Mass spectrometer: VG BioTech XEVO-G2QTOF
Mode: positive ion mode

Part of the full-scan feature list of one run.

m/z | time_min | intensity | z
97.968 | 0.61 | 5.1e1 | -
122.924 | 0.82 | 1.4e3 | -
84.044 | 0.88 | 3.8e2 | -
69.000 | 1.23 | 4.3e1 | -
130.122 | 1.25 | 1.8e2 | -
84.080 | 1.25 | 3.4e1 | -
132.144 | 1.25 | 2.1e1 | -
132.139 | 1.28 | 4.5e2 | -
68.998 | 1.45 | 5.9e1 | -
111.006 | 1.49 | 4.4e1 | -
122.069 | 1.78 | 1.1e2 | -
91.054 | 1.79 | 5.6e1 | -
103.051 | 1.80 | 1.1e2 | -
121.065 | 1.80 | 9.0e2 | -
77.041 | 1.80 | 3.2e1 | -
93.071 | 1.83 | 1.9e2 | -
77.037 | 1.85 | 3.3e1 | -
202.181 | 1.92 | 5.6e2 | -
142.122 | 1.92 | 8.3e1 | -
142.125 | 1.93 | 1.0e2 | -
84.084 | 1.93 | 6.0e1 | -
151.074 | 2.05 | 6.6e2 | -
91.056 | 2.05 | 2.0e2 | -
119.044 | 2.05 | 1.3e2 | -
136.052 | 2.05 | 5.8e1 | -
91.052 | 2.06 | 1.8e2 | -
152.076 | 2.06 | 7.5e1 | -
145.033 | 2.14 | 7.8e1 | -
136.048 | 2.20 | 1.2e2 | -
117.033 | 2.20 | 7.9e2 | 1
145.028 | 2.21 | 1.3e3 | 1
72.080 | 2.21 | 5.7e2 | -
89.038 | 2.21 | 3.8e2 | -
235.119 | 2.21 | 1.4e2 | -
98.059 | 2.21 | 6.0e1 | -
251.139 | 2.21 | 5.5e3 | 1
163.038 | 2.21 | 4.6e3 | 1
135.044 | 2.21 | 1.0e3 | -
234.112 | 2.21 | 9.1e2 | -
89.107 | 2.21 | 9.1e2 | 1
115.085 | 2.21 | 1.1e2 | -
79.055 | 2.22 | 5.2e1 | -
84.044 | 2.34 | 1.1e2 | -
195.011 | 2.34 | 6.3e1 | -
130.049 | 2.35 | 1.7e2 | -
252.141 | 2.42 | 1.2e3 | -
115.086 | 2.42 | 1.9e2 | -
79.056 | 2.42 | 5.9e1 | -
163.039 | 2.42 | 9.0e3 | 1
251.139 | 2.42 | 8.3e3 | 1
234.112 | 2.42 | 2.3e3 | 1
145.028 | 2.42 | 2.0e3 | 1
117.033 | 2.42 | 1.4e3 | -
77.036 | 2.42 | 4.7e1 | -
135.043 | 2.43 | 1.6e3 | 1
89.107 | 2.43 | 1.3e3 | 1
72.081 | 2.43 | 6.6e2 | -
146.035 | 2.43 | 1.9e2 | -
89.038 | 2.44 | 5.7e2 | -
107.048 | 2.44 | 1.2e2 | -
115.089 | 2.45 | 9.4e1 | -
253.143 | 2.45 | 8.4e1 | -
117.031 | 2.48 | 2.1e2 | -
135.043 | 2.60 | 2.4e1 | -
145.028 | 2.68 | 1.3e3 | -
248.127 | 2.68 | 2.1e2 | -
89.038 | 2.68 | 1.3e2 | -
177.054 | 2.68 | 2.2e3 | 1
265.154 | 2.69 | 1.8e3 | 1
117.033 | 2.69 | 4.9e2 | -
266.154 | 2.69 | 2.9e2 | -
89.108 | 2.69 | 2.3e2 | -
118.038 | 2.70 | 1.0e2 | -
134.035 | 2.70 | 7.6e1 | -
295.060 | 2.81 | 1.6e2 | -
448.119 | 2.84 | 1.4e2 | -
177.054 | 2.88 | 1.6e3 | 1
145.028 | 2.88 | 8.2e2 | -
117.033 | 2.88 | 2.8e2 | -
149.062 | 2.88 | 9.3e1 | -
303.049 | 2.96 | 6.9e2 | -
465.102 | 2.96 | 4.1e2 | 1
304.053 | 2.98 | 1.2e2 | -
145.028 | 3.08 | 2.2e3 | -
89.038 | 3.08 | 8.0e2 | -
164.040 | 3.08 | 4.1e2 | -
77.039 | 3.08 | 1.0e2 | -
163.039 | 3.09 | 5.0e3 | 1
135.044 | 3.09 | 1.4e3 | 1
117.033 | 3.09 | 1.4e3 | 1
107.050 | 3.09 | 1.6e2 | -
145.033 | 3.22 | 1.2e2 | -
145.029 | 3.40 | 7.2e2 | -
117.034 | 3.40 | 3.3e2 | -
112.075 | 3.45 | 7.5e2 | -
240.159 | 3.46 | 4.4e3 | 1
140.107 | 3.46 | 2.1e3 | 1
83.049 | 3.46 | 1.3e2 | -
94.066 | 3.46 | 1.1e2 | -
96.080 | 3.47 | 5.2e2 | -
235.181 | 3.53 | 1.5e3 | -
86.097 | 3.53 | 6.7e2 | -
648.202 | 3.65 | 1.5e2 | -
527.194 | 3.65 | 7.4e1 | -
666.207 | 3.66 | 1.3e2 | -
668.244 | 3.67 | 4.4e1 | -
666.228 | 3.67 | 3.6e2 | -
667.219 | 3.67 | 1.2e2 | -
138.022 | 3.67 | 6.3e1 | -
668.234 | 3.67 | 3.6e1 | -
667.247 | 3.67 | 8.6e1 | -
224.164 | 3.80 | 2.9e3 | 1
93.070 | 3.80 | 4.0e2 | -
124.111 | 3.80 | 8.0e2 | 1
93.067 | 3.80 | 2.6e2 | -
77.040 | 3.80 | 6.0e1 | -
507.165 | 3.88 | 2.8e2 | -
147.078 | 3.88 | 2.0e2 | -
633.201 | 3.88 | 1.6e2 | -
612.202 | 3.88 | 1.4e2 | -
147.082 | 3.88 | 1.7e2 | -
474.154 | 3.88 | 1.0e2 | -
648.212 | 3.89 | 1.3e4 | 1
630.202 | 3.89 | 5.8e3 | 1
509.181 | 3.89 | 2.5e3 | 1
491.168 | 3.89 | 6.8e2 | -
122.027 | 3.89 | 5.4e2 | -
633.217 | 3.89 | 1.5e2 | -
173.096 | 3.89 | 1.1e2 | -
120.013 | 3.89 | 5.0e1 | -
584.191 | 3.90 | 3.0e2 | -
541.153 | 3.90 | 8.8e1 | -
105.001 | 3.90 | 3.8e1 | -
177.055 | 4.00 | 5.7e2 | -
145.028 | 4.00 | 2.6e2 | -
287.055 | 4.12 | 1.3e4 | -
449.108 | 4.12 | 3.5e3 | 1
153.012 | 4.16 | 1.1e2 | -
135.043 | 4.16 | 4.3e1 | -
287.010 | 4.18 | 4.2e1 | -
613.193 | 4.42 | 4.0e1 | -
510.171 | 4.43 | 1.2e2 | -
463.185 | 4.43 | 9.4e1 | -
648.213 | 4.43 | 3.2e3 | 1
509.183 | 4.43 | 5.3e2 | -
122.027 | 4.43 | 2.7e2 | -
652.233 | 4.43 | 9.0e1 | -
651.204 | 4.44 | 1.2e2 | -
631.203 | 4.44 | 1.0e2 | -
527.192 | 4.44 | 9.1e1 | -
481.199 | 4.44 | 2.5e1 | -
510.188 | 4.46 | 1.3e2 | -
630.190 | 4.46 | 1.1e2 | -
630.203 | 4.52 | 2.0e3 | 1
481.191 | 4.52 | 8.1e1 | -
147.081 | 4.52 | 5.2e1 | -
491.173 | 4.53 | 3.9e2 | -
509.184 | 4.54 | 6.3e2 | -
650.202 | 4.54 | 2.2e2 | -
122.032 | 4.54 | 9.8e1 | -
481.182 | 4.54 | 8.5e1 | -
464.179 | 4.54 | 6.3e1 | -
122.026 | 4.55 | 3.8e2 | -
649.215 | 4.56 | 8.2e2 | -
509.167 | 4.65 | 1.8e2 | -
616.202 | 4.65 | 2.2e1 | -
632.217 | 4.66 | 4.5e3 | 1
122.026 | 4.66 | 3.6e2 | -
361.088 | 4.66 | 1.0e2 | -
494.202 | 4.66 | 4.5e1 | -
631.207 | 4.67 | 4.2e2 | -
493.186 | 4.67 | 3.2e2 | 1
510.187 | 4.67 | 2.8e2 | -
630.203 | 4.67 | 2.6e2 | -
509.184 | 4.67 | 2.0e2 | -
635.231 | 4.67 | 7.0e1 | -
483.198 | 4.67 | 6.4e1 | -
633.215 | 4.68 | 1.2e3 | -
159.078 | 4.68 | 4.1e1 | -
491.167 | 4.68 | 7.5e1 | -
648.212 | 4.79 | 8.3e3 | 1
122.027 | 4.79 | 1.2e3 | -
509.181 | 4.80 | 1.6e3 | 1
527.195 | 4.80 | 1.1e3 | 1
88.035 | 4.80 | 3.4e1 | -
527.177 | 4.81 | 2.9e2 | -
491.174 | 4.81 | 2.7e2 | 1
473.159 | 4.81 | 1.1e2 | -
491.166 | 4.81 | 2.3e2 | -
510.167 | 4.81 | 1.5e2 | -
88.043 | 4.81 | 6.3e1 | -
451.153 | 4.82 | 3.9e1 | -
147.076 | 4.85 | 7.6e1 | -
417.167 | 4.86 | 6.3e1 | -
481.174 | 4.87 | 1.0e2 | -
648.213 | 4.88 | 7.8e3 | 1
630.203 | 4.88 | 1.0e3 | 1
122.027 | 4.88 | 9.8e2 | -
491.175 | 4.88 | 2.6e2 | -
527.194 | 4.91 | 8.2e2 | -
